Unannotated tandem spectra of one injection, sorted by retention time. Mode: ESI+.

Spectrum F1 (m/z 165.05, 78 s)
productMz: [116.966, 118.963, 119.049, 123.080, 137.096, 141.978, 147.044, 147.080]
RelativeIntensity: [7, 9, 15, 5, 6, 69, 100, 5]

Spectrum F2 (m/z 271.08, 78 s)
productMz: [116.966, 142.982, 144.997, 168.961, 171.012, 173.029, 196.992, 215.003, 225.023, 225.073, 248.029, 253.106, 271.079]
RelativeIntensity: [7, 16, 6, 25, 9, 4, 83, 8, 77, 7, 5, 5, 100]

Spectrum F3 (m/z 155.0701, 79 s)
productMz: [109.101, 113.964, 123.044, 125.023, 137.096, 140.047, 155.070]
RelativeIntensity: [8, 10, 15, 7, 4, 100, 7]

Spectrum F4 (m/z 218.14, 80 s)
productMz: [102.092, 144.102, 146.060, 155.107, 165.091, 176.128, 176.933, 183.101, 194.943, 212.954]
RelativeIntensity: [15, 49, 4, 6, 10, 5, 11, 39, 100, 6]

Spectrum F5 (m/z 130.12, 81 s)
productMz: [100.991, 101.023, 102.027, 105.002, 110.976, 113.964, 114.008, 116.986, 119.018, 120.024, 130.123]
RelativeIntensity: [1, 1, 1, 4, 1, 19, 4, 1, 1, 4, 100]

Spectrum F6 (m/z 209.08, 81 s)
productMz: [105.070, 107.086, 109.065, 121.065, 121.102, 123.080, 125.060, 131.085, 133.101, 135.080, 145.101, 149.059, 149.096, 151.075, 151.112, 153.091, 163.075, 163.112, 166.062, 177.055, 178.062, 179.033, 181.086, 191.070, 191.107, 191.143, 194.057, 209.079]
RelativeIntensity: [7, 12, 16, 12, 12, 32, 9, 11, 13, 10, 11, 11, 19, 9, 21, 8, 8, 8, 8, 16, 51, 13, 13, 10, 14, 8, 81, 100]

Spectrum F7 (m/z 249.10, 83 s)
productMz: [105.018, 129.018, 129.055, 133.050, 139.002, 157.013, 157.049, 161.096, 185.044]
RelativeIntensity: [6, 13, 18, 16, 14, 11, 100, 6, 7]

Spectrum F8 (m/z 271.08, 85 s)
productMz: [116.966, 142.982, 144.997, 168.961, 171.013, 181.049, 186.971, 196.992, 215.003, 225.023, 225.072, 253.104, 271.078]
RelativeIntensity: [6, 14, 7, 23, 7, 5, 4, 77, 8, 69, 8, 4, 100]

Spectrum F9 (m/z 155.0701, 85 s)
productMz: [109.065, 109.101, 113.964, 123.044, 125.023, 127.039, 140.047, 155.070]
RelativeIntensity: [4, 11, 15, 16, 7, 6, 100, 13]

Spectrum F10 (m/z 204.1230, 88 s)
productMz: [105.070, 120.081, 123.080, 136.061, 139.982, 140.006, 141.091, 147.044, 151.075, 158.053, 169.086, 187.096]
RelativeIntensity: [4, 8, 100, 4, 27, 4, 40, 12, 32, 9, 29, 67]

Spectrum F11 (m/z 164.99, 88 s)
productMz: [116.966, 118.963, 119.049, 137.096, 139.982, 141.978, 147.044]
RelativeIntensity: [5, 9, 14, 5, 4, 69, 100]

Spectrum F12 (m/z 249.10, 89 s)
productMz: [101.023, 105.018, 129.018, 129.055, 133.049, 139.002, 157.013, 157.049, 161.096, 185.044]
RelativeIntensity: [4, 5, 12, 16, 17, 15, 12, 100, 8, 7]

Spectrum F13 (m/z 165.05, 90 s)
productMz: [116.966, 118.963, 119.049, 139.982, 141.978, 147.044]
RelativeIntensity: [5, 9, 15, 5, 61, 100]

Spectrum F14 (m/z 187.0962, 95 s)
productMz: [105.070, 123.080, 141.091, 151.075, 158.096, 169.086, 170.096, 187.096]
RelativeIntensity: [11, 100, 17, 22, 5, 10, 10, 10]

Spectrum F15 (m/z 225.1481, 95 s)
productMz: [105.070, 107.086, 109.065, 109.101, 116.967, 119.085, 121.101, 123.081, 123.117, 125.060, 125.096, 137.096, 139.075, 142.982, 147.080, 147.116, 149.096, 161.132, 165.091, 165.126, 167.106, 168.961, 189.128, 196.904, 196.992, 207.101, 207.138, 225.148]
RelativeIntensity: [6, 9, 6, 15, 6, 12, 18, 17, 100, 8, 6, 6, 6, 5, 7, 9, 31, 10, 6, 8, 7, 11, 12, 5, 14, 5, 34, 5]

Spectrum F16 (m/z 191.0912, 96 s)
productMz: [117.055, 127.039, 139.982, 145.049, 167.977]
RelativeIntensity: [100, 51, 5, 5, 11]

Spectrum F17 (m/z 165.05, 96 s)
productMz: [116.966, 118.963, 119.049, 123.044, 141.978, 147.044]
RelativeIntensity: [4, 8, 16, 5, 52, 100]

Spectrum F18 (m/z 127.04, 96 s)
productMz: [109.029, 109.065, 109.101, 116.966, 127.039]
RelativeIntensity: [40, 41, 100, 28, 58]

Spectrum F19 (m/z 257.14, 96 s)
productMz: [105.070, 133.065, 137.060, 144.102, 163.075, 165.091, 175.075, 221.117]
RelativeIntensity: [15, 67, 100, 11, 9, 33, 4, 5]

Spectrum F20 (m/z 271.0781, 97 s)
productMz: [116.966, 142.982, 144.997, 147.044, 168.961, 171.013, 186.972, 196.992, 215.003, 215.070, 225.023, 225.073, 248.031, 271.079]
RelativeIntensity: [8, 10, 7, 7, 23, 9, 5, 75, 9, 4, 76, 6, 4, 100]

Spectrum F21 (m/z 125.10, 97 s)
productMz: [105.070, 107.086, 125.096]
RelativeIntensity: [10, 79, 100]

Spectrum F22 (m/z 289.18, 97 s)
productMz: [102.055, 123.044, 135.044, 149.023, 158.081, 176.092, 196.992, 215.069, 225.024, 243.066]
RelativeIntensity: [7, 5, 8, 6, 79, 100, 10, 5, 20, 10]

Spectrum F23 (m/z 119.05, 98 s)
productMz: [100.953, 117.070, 119.049]
RelativeIntensity: [4, 7, 100]

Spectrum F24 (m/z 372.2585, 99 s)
productMz: [133.086, 144.102, 147.044, 177.112, 269.978, 283.173, 285.009, 286.010, 327.200]
RelativeIntensity: [100, 5, 23, 17, 5, 5, 23, 38, 7]

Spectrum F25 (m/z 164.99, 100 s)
productMz: [116.966, 118.963, 119.049, 141.978, 147.044]
RelativeIntensity: [4, 8, 15, 52, 100]

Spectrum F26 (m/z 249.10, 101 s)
productMz: [101.023, 105.019, 129.018, 129.055, 133.049, 139.002, 157.013, 157.049, 161.096, 185.044]
RelativeIntensity: [5, 5, 13, 21, 18, 16, 14, 100, 7, 6]

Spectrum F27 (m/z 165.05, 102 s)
productMz: [116.966, 118.963, 119.049, 119.085, 123.080, 133.065, 137.096, 141.978, 147.044]
RelativeIntensity: [6, 9, 14, 5, 4, 5, 4, 64, 100]

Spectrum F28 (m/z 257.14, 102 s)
productMz: [105.070, 133.065, 137.060, 144.102, 163.075, 165.091, 175.075]
RelativeIntensity: [15, 63, 100, 9, 8, 35, 5]

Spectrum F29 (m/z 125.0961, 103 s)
productMz: [105.070, 107.049, 107.086, 109.065, 125.096]
RelativeIntensity: [9, 4, 84, 5, 100]

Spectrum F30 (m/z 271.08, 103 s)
productMz: [116.966, 137.060, 142.982, 144.997, 152.966, 168.961, 171.013, 179.031, 186.971, 196.992, 197.043, 199.044, 215.003, 215.070, 225.023, 225.071, 243.033, 248.028, 271.079]
RelativeIntensity: [6, 4, 10, 7, 4, 20, 10, 3, 4, 65, 4, 3, 7, 5, 72, 7, 4, 4, 100]

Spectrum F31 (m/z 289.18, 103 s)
productMz: [102.055, 149.023, 158.081, 176.092, 196.991, 215.071, 225.023, 243.065]
RelativeIntensity: [8, 6, 73, 100, 4, 6, 11, 13]

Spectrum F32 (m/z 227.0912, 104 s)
productMz: [123.044, 123.081, 140.047, 151.112, 155.070, 167.070, 181.049, 199.086, 209.081]
RelativeIntensity: [11, 6, 44, 4, 79, 7, 100, 15, 32]

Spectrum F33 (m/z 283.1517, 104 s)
productMz: [247.132, 265.141, 283.151]
RelativeIntensity: [2, 39, 100]

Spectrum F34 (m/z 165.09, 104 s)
productMz: [116.966, 118.963, 119.049, 119.086, 139.982, 141.978, 147.044, 165.090]
RelativeIntensity: [6, 10, 16, 4, 5, 72, 100, 9]

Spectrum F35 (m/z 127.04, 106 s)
productMz: [109.029, 109.065, 109.101, 116.966, 127.039]
RelativeIntensity: [92, 36, 100, 22, 71]

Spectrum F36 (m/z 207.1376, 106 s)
productMz: [105.070, 107.086, 109.065, 113.060, 119.086, 121.101, 123.080, 123.117, 131.085, 133.101, 135.117, 137.096, 147.080, 147.117, 149.096, 161.096, 161.132, 165.127, 171.116, 189.127, 207.138]
RelativeIntensity: [9, 18, 5, 5, 17, 12, 44, 6, 5, 5, 8, 5, 8, 14, 100, 6, 19, 15, 4, 25, 66]

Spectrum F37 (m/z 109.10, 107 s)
productMz: [107.050, 107.086, 109.101]
RelativeIntensity: [1, 4, 100]

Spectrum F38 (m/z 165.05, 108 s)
productMz: [105.034, 116.966, 118.963, 119.049, 123.080, 141.978, 147.044]
RelativeIntensity: [4, 4, 7, 14, 5, 46, 100]

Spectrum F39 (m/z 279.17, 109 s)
productMz: [120.081, 132.102, 149.023]
RelativeIntensity: [100, 4, 28]

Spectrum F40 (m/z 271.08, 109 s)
productMz: [116.966, 123.081, 137.060, 142.982, 144.997, 149.023, 151.076, 152.966, 153.053, 168.961, 171.013, 173.029, 179.070, 183.027, 186.972, 196.992, 197.043, 199.044, 211.058, 215.003, 215.070, 225.023, 225.072, 243.068, 248.029, 271.079]
RelativeIntensity: [4, 4, 10, 11, 5, 7, 3, 3, 5, 16, 5, 2, 2, 2, 3, 53, 3, 2, 2, 6, 9, 54, 8, 5, 3, 100]

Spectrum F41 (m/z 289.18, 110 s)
productMz: [102.055, 123.044, 149.023, 158.081, 171.011, 176.092, 179.070, 196.992, 215.070, 215.139, 225.023, 243.065, 271.059]
RelativeIntensity: [10, 5, 25, 83, 4, 100, 4, 6, 29, 5, 12, 51, 22]

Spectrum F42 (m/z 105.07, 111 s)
productMz: [103.055, 105.070]
RelativeIntensity: [20, 100]

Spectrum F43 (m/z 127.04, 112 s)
productMz: [109.029, 109.065, 109.101, 116.966, 127.039]
RelativeIntensity: [100, 25, 57, 9, 64]

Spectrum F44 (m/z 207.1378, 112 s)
productMz: [105.070, 107.086, 109.065, 113.060, 119.086, 121.101, 123.081, 123.117, 131.085, 133.101, 135.117, 137.096, 147.080, 147.117, 149.096, 151.148, 161.096, 161.132, 165.127, 171.117, 189.127, 207.138]
RelativeIntensity: [10, 23, 5, 6, 16, 10, 45, 4, 5, 5, 7, 4, 8, 15, 100, 4, 7, 19, 16, 4, 25, 73]

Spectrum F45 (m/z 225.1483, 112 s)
productMz: [105.070, 107.086, 109.065, 109.101, 119.086, 121.101, 123.081, 123.117, 125.096, 133.101, 135.117, 137.096, 139.075, 143.107, 147.117, 149.096, 161.096, 161.132, 165.127, 167.106, 168.961, 179.107, 179.143, 189.127, 196.992, 207.101, 207.138, 225.145]
RelativeIntensity: [17, 30, 23, 16, 52, 49, 100, 16, 21, 15, 17, 23, 24, 13, 24, 88, 20, 36, 30, 18, 20, 15, 19, 31, 34, 14, 72, 17]

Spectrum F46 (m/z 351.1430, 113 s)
productMz: [139.039, 147.044, 148.047, 151.039, 167.070, 181.101, 191.022, 193.085, 195.080, 196.088, 204.078, 205.085, 209.096, 211.111, 218.093, 221.095, 225.091, 227.106, 237.091, 239.106, 255.101, 283.096, 300.098, 303.122, 315.122, 333.132, 351.140]
RelativeIntensity: [64, 10, 4, 8, 20, 8, 8, 12, 5, 12, 9, 17, 19, 16, 4, 4, 9, 15, 15, 100, 40, 92, 6, 20, 57, 9, 34]

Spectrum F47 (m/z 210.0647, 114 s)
productMz: [105.002, 110.013, 114.007, 116.966, 117.003, 118.010, 119.018, 124.084, 127.015, 128.023, 131.000, 133.033, 134.104, 140.005, 142.039, 144.961, 145.015, 150.100, 152.115, 154.020, 159.031, 164.034, 168.020, 168.036, 173.012, 178.050, 182.033, 190.986]
RelativeIntensity: [62, 14, 56, 7, 7, 6, 73, 13, 5, 91, 15, 100, 6, 64, 88, 7, 26, 6, 7, 83, 25, 7, 7, 31, 7, 20, 16, 17]

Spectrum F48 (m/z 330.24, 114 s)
productMz: [118.087, 171.149, 185.165, 199.144, 213.160, 217.155, 231.170]
RelativeIntensity: [5, 20, 100, 6, 16, 17, 5]

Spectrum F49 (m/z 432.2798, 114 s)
productMz: [131.071, 133.086, 177.112, 317.101]
RelativeIntensity: [4, 100, 17, 5]

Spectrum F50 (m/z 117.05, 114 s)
productMz: [115.054]
RelativeIntensity: [100]

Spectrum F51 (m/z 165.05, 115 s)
productMz: [119.049, 141.978, 147.044]
RelativeIntensity: [14, 17, 100]

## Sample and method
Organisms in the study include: Homo sapiens, Felis catus
Instrument: qExactive
Study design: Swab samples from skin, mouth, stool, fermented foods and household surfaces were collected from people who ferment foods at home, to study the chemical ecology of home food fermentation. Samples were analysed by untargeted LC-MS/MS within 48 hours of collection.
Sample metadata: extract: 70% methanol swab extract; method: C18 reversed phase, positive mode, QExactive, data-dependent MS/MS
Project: Fermentation Festival Samples GNPS
